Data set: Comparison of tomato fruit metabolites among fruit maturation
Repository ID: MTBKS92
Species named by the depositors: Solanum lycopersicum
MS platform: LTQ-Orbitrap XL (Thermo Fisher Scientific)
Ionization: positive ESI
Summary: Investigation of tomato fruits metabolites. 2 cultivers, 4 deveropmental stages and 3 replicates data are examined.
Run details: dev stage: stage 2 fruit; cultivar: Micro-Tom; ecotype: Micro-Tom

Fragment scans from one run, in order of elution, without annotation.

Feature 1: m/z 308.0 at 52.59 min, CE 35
307.7: 100

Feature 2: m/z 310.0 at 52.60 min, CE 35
309.6: 100 / 292.7: 1 /
291.8: 1 / 291.2: 1 /
289.2: 1 / 277.3: 1 /
251.9: 1

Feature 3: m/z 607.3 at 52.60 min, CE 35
607.0: 100

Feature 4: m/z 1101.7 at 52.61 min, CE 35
1084.3: 63 / 1044.3: 62 /
1043.6: 17 / 971.2: 4 /
893.0: 25 / 892.1: 15 /
860.2: 11 / 834.3: 4 /
666.0: 100 / 665.0: 77 /
648.0: 22 / 647.1: 9 /
608.0: 6 / 606.9: 5 /
486.0: 8 / 485.0: 8

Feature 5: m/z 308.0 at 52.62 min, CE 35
307.6: 100 / 299.8: 1 /
298.7: 1 / 290.8: 1 /
289.7: 1 / 287.3: 1 /
280.0: 1 / 278.9: 1 /
272.0: 1 / 269.0: 1 /
267.7: 1 / 266.8: 1 /
261.9: 1 / 260.1: 1 /
248.8: 1 / 244.3: 1 /
232.0: 1 / 190.0: 1 /
149.8: 1

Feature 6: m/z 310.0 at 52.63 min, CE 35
309.6: 100 / 293.0: 1 /
292.0: 1 / 281.8: 1 /
268.8: 1 / 265.9: 1 /
263.9: 1 / 212.0: 1 /
211.1: 1 / 197.9: 1 /
185.9: 1 / 175.2: 1 /
132.8: 1 / 96.9: 1

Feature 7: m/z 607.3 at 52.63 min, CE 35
607.0: 100

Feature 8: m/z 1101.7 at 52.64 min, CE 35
1084.3: 65 / 1044.0: 76 /
989.1: 4 / 971.3: 4 /
893.1: 21 / 892.3: 18 /
891.0: 3 / 876.0: 3 /
860.2: 6 / 834.9: 4 /
666.0: 100 / 665.1: 87 /
648.1: 18 / 647.0: 15 /
608.0: 5 / 606.9: 3 /
486.1: 8 / 485.0: 8

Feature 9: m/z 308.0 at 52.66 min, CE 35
307.6: 100 / 290.9: 1 /
290.1: 1 / 272.8: 1 /
271.2: 1 / 228.9: 1 /
226.9: 1 / 154.9: 1

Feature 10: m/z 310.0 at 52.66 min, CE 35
292.8: 31 / 291.8: 100 /
290.9: 17 / 289.8: 29 /
281.7: 32 / 274.3: 11 /
268.8: 45 / 264.8: 62 /
263.8: 33 / 251.8: 39 /
248.8: 6 / 244.1: 10 /
212.8: 10 / 202.9: 7 /
196.8: 7 / 183.8: 18 /
156.1: 18 / 144.0: 7

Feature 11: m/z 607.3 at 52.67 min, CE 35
607.0: 100

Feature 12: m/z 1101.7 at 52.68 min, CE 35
1084.3: 61 / 1074.4: 4 /
1044.2: 64 / 1043.6: 22 /
971.4: 3 / 893.1: 28 /
892.1: 15 / 860.1: 5 /
859.0: 3 / 835.1: 5 /
746.1: 5 / 666.0: 100 /
665.1: 90 / 648.0: 19 /
647.0: 13 / 608.0: 5 /
606.9: 6 / 486.0: 9 /
485.0: 9

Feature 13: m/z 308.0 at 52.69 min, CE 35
307.6: 100 / 294.3: 1 /
290.7: 1 / 289.8: 1 /
280.9: 1 / 279.8: 1 /
265.7: 1 / 214.0: 1 /
213.1: 1 / 171.0: 1

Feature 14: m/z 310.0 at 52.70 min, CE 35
309.6: 100 / 302.2: 1 /
301.1: 1 / 291.9: 1 /
289.8: 1 / 281.8: 1 /
268.7: 1 / 252.0: 1 /
238.9: 1 / 236.0: 1 /
223.8: 1 / 221.8: 1 /
208.1: 1

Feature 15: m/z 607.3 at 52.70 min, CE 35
607.0: 100

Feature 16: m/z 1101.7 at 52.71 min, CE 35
1084.2: 53 / 1044.1: 64 /
1043.1: 7 / 893.1: 25 /
892.1: 13 / 860.1: 4 /
666.0: 100 / 665.0: 66 /
648.0: 15 / 646.9: 10 /
608.0: 5 / 607.0: 4 /
599.1: 4 / 486.9: 3 /
485.8: 6 / 485.0: 6 /
339.0: 3

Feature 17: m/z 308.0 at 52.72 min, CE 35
307.7: 100

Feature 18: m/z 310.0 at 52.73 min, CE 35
309.6: 100 / 293.0: 1 /
292.0: 1 / 289.1: 1 /
284.0: 1 / 282.9: 1 /
281.8: 1 / 274.2: 1 /
268.8: 1 / 267.7: 1 /
265.9: 1 / 263.8: 1 /
252.0: 1 / 249.8: 1 /
248.8: 1 / 244.7: 1 /
241.9: 1 / 224.9: 1 /
211.9: 1 / 201.8: 1 /
142.9: 1 / 129.9: 1

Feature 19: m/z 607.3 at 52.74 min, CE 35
607.0: 100

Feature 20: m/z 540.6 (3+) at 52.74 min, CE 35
736.3: 20 / 534.8: 100

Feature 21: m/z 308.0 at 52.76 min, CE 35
307.6: 100 / 291.0: 1 /
289.8: 1 / 287.8: 1 /
272.0: 1 / 266.8: 1 /
265.8: 1 / 224.0: 1 /
168.9: 1 / 110.9: 1

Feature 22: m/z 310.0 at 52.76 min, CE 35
300.9: 26 / 289.3: 5 /
281.7: 23 / 274.7: 18 /
267.7: 100 / 266.9: 11 /
263.8: 9 / 252.2: 15 /
145.1: 5

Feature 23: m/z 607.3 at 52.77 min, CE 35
607.0: 100

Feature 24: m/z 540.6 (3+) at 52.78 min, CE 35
736.3: 21 / 534.7: 100

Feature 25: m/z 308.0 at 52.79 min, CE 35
307.6: 100 / 291.2: 1 /
272.8: 1 / 272.1: 1 /
259.1: 1 / 220.0: 1 /
148.8: 1 / 147.8: 1 /
96.9: 1

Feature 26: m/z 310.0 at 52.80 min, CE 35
309.6: 100 / 300.7: 1 /
292.7: 1 / 291.8: 1 /
291.2: 1 / 289.3: 1 /
281.8: 1 / 274.9: 1 /
263.9: 1 / 252.0: 1 /
249.9: 1 / 236.0: 1 /
225.8: 1 / 173.9: 1

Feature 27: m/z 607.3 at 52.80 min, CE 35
607.0: 100

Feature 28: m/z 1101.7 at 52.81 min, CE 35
1085.3: 3 / 1084.3: 55 /
1044.0: 77 / 971.1: 4 /
893.1: 21 / 892.0: 15 /
860.2: 8 / 859.2: 3 /
835.1: 6 / 834.2: 3 /
746.3: 3 / 666.0: 100 /
665.0: 64 / 648.0: 20 /
647.0: 11 / 608.1: 4 /
486.0: 10 / 484.9: 7

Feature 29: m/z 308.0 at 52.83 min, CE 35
307.6: 100 / 306.0: 1 /
290.9: 1 / 289.7: 1 /
277.9: 1 / 272.9: 1 /
266.7: 1 / 248.8: 1 /
236.9: 1 / 112.8: 1

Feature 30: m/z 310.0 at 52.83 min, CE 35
309.6: 100 / 300.9: 1 /
292.7: 1 / 291.7: 1 /
282.7: 1 / 281.7: 1 /
278.1: 1 / 265.9: 1 /
263.8: 1 / 246.9: 1 /
246.0: 1 / 167.9: 1

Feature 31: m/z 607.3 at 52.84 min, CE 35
607.0: 100

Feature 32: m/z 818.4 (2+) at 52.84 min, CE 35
1359.3: 2 / 1358.3: 1 /
1166.3: 2 / 1165.2: 2 /
1164.2: 2 / 1066.4: 1 /
1065.3: 2 / 818.1: 100 /
811.2: 2 / 810.4: 18 /
809.5: 11 / 808.1: 1 /
787.3: 8 / 786.5: 15 /
744.6: 1 / 737.3: 3 /
736.4: 6 / 680.9: 1 /
679.8: 1 / 572.1: 1 /
570.9: 1 / 472.0: 2

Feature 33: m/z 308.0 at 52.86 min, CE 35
307.6: 100 / 290.8: 1 /
289.8: 1 / 287.3: 1 /
280.9: 1 / 272.0: 1 /
259.2: 1 / 251.7: 1 /
249.9: 1 / 176.8: 1 /
168.9: 1 / 153.0: 1 /
133.9: 1 / 119.0: 1

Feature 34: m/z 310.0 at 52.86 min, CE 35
309.7: 100

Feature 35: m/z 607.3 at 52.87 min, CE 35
607.0: 100

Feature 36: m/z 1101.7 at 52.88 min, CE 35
1085.4: 3 / 1084.3: 52 /
1074.3: 4 / 1044.2: 60 /
1043.5: 13 / 893.0: 23 /
892.0: 12 / 859.8: 6 /
666.1: 100 / 664.9: 62 /
648.0: 20 / 647.0: 12 /
607.0: 5 / 486.0: 8 /
484.9: 8

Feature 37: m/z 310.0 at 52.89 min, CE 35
309.6: 100 / 292.8: 1 /
291.9: 1 / 291.0: 1 /
286.3: 1 / 283.8: 1 /
282.8: 1 / 281.8: 1 /
275.0: 1 / 273.9: 1 /
262.7: 1 / 251.8: 1 /
250.0: 1 / 247.9: 1

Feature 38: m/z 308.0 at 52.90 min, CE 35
307.7: 100 / 290.7: 1 /
266.7: 1 / 261.9: 1 /
240.0: 1 / 194.0: 1 /
151.1: 1 / 140.0: 1 /
115.0: 1

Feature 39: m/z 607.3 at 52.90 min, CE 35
607.0: 100

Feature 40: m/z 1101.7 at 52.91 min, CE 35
1084.3: 61 / 1044.1: 79 /
989.1: 3 / 971.2: 5 /
893.1: 27 / 892.3: 12 /
860.1: 7 / 835.0: 4 /
666.0: 100 / 665.0: 75 /
648.0: 17 / 647.0: 14 /
608.0: 5 / 607.0: 4 /
486.0: 11 / 485.0: 9

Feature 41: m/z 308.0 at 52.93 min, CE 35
307.7: 100 / 287.9: 1 /
287.0: 1 / 280.9: 1 /
279.7: 1 / 272.8: 1 /
271.9: 1 / 266.8: 1 /
264.2: 1 / 250.1: 1 /
247.9: 1 / 232.1: 1 /
225.8: 1 / 173.0: 1

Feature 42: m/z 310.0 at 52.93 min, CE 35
309.6: 100 / 293.0: 1 /
292.0: 1 / 268.8: 1 /
265.8: 1 / 256.0: 1 /
251.9: 1 / 222.8: 1 /
193.8: 1 / 114.9: 1 /
111.8: 1

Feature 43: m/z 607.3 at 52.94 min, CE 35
606.9: 100

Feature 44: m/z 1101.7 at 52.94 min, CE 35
1084.2: 53 / 1044.2: 67 /
1043.6: 17 / 971.1: 7 /
893.2: 28 / 892.1: 13 /
860.2: 7 / 834.3: 3 /
666.0: 92 / 665.1: 100 /
648.1: 19 / 647.0: 12 /
608.1: 4 / 607.1: 5 /
487.0: 5 / 485.9: 10 /
484.9: 7

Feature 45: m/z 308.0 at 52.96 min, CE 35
307.7: 100

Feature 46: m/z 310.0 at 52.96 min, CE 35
292.9: 4 / 291.9: 54 /
289.8: 4 / 273.8: 11 /
268.7: 17 / 267.7: 100 /
267.1: 16 / 265.3: 4 /
263.7: 5 / 249.7: 3 /
207.9: 4 / 150.8: 7

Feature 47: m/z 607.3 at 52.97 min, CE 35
607.0: 100

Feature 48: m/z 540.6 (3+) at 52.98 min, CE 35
736.2: 22 / 535.5: 6 /
534.7: 100

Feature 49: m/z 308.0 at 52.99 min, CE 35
304.2: 18 / 290.9: 100 /
290.0: 48 / 280.9: 20 /
266.9: 21 / 262.2: 17 /
248.8: 19 / 248.0: 6 /
161.0: 8

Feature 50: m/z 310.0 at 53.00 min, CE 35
309.6: 100 / 304.1: 1 /
300.0: 1 / 292.0: 1 /
291.1: 1 / 289.0: 1 /
287.9: 1 / 273.8: 1 /
268.7: 1 / 264.0: 1 /
251.9: 1 / 251.1: 1 /
249.7: 1 / 237.9: 1 /
223.8: 1 / 213.2: 1 /
211.9: 1 / 191.1: 1 /
123.1: 1

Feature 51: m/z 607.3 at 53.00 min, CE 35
607.0: 100

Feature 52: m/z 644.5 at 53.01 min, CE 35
627.8: 4 / 626.8: 53 /
459.9: 5 / 458.8: 100

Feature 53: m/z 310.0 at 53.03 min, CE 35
309.6: 100 / 292.9: 1 /
291.9: 1 / 281.7: 1 /
280.9: 1 / 273.1: 1 /
251.9: 1 / 249.9: 1 /
161.8: 1

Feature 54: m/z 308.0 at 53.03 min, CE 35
307.6: 100 / 299.9: 1 /
291.0: 1 / 289.8: 1 /
287.0: 1 / 279.8: 1 /
273.0: 1 / 272.2: 1 /
255.0: 1 / 248.0: 1 /
243.8: 1 / 218.9: 1 /
180.0: 1

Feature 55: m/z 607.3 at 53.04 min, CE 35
607.0: 100

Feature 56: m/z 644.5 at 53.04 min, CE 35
626.8: 50 / 459.9: 4 /
458.8: 100

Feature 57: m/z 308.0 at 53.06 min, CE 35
289.7: 100 / 280.8: 4 /
279.8: 35 / 266.7: 59 /
261.7: 10 / 245.8: 8 /
234.9: 13 / 230.8: 7 /
223.9: 18 / 217.8: 4 /
182.0: 4 / 114.9: 4

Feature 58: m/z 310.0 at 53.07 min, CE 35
309.7: 100

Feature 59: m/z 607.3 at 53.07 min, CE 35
607.0: 100

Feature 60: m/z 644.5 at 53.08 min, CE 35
627.9: 4 / 626.8: 51 /
626.2: 7 / 460.1: 4 /
458.9: 100
